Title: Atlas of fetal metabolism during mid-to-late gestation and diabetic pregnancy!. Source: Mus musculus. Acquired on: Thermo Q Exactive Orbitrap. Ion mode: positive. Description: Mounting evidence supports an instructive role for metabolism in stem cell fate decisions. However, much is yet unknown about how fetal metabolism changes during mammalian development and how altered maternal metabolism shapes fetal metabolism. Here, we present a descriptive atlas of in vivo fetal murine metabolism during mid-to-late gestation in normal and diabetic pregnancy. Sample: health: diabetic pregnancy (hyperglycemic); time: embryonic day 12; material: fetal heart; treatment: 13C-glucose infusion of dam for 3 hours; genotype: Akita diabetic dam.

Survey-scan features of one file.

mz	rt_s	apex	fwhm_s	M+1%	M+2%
191.110	567	2.1e4	132	-	-
296.258	567	1.9e4	20	-	-
567.061	567	1.8e4	13	-	-
319.160	567	1.7e4	16	-	-
687.019	567	1.7e4	13	-	-
205.118	567	1.6e4	26	-	-
295.149	567	1.5e4	39	-	-
298.274	567	1.4e4	26	-	-
708.079	567	1.4e4	13	-	-
350.969	567	1.2e4	13	-	-
284.196	567	1.1e4	79	-	-
213.123	567	1.1e4	83	-	-
262.143	567	1.1e4	29	-	-
181.008	567	1.1e4	16	-	-
220.117	567	1.0e4	16	-	-
271.226	567	1.0e4	74	-	-
388.196	567	9.4e3	43	-	-
200.201	567	8.5e3	26	-	-
415.210	567	8.3e3	20	-	-
353.206	567	8.2e3	54	-	-
427.094	571	2.4e5	20	13	7
422.035	571	1.1e5	23	15	-
212.012	571	7.7e4	42	-	-
205.154	571	5.1e4	26	-	-
449.076	571	4.4e4	20	-	-
212.072	571	3.7e4	33	-	-
142.086	571	2.3e4	575	-	-
289.114	571	2.3e4	33	-	-
343.191	571	1.9e4	13	-	-
592.053	571	1.8e4	16	-	-
366.096	571	1.6e4	13	-	-
316.960	571	1.1e4	53	-	-
452.012	571	8.9e3	16	-	-
232.117	571	8.4e3	234	-	-
212.115	574	5.0e4	33	-	-
684.254	574	2.6e4	23	-	-
318.177	574	1.9e4	16	-	-
202.144	574	1.4e4	60	-	-
87.092	574	1.3e4	20	-	-
201.052	574	1.3e4	30	-	-
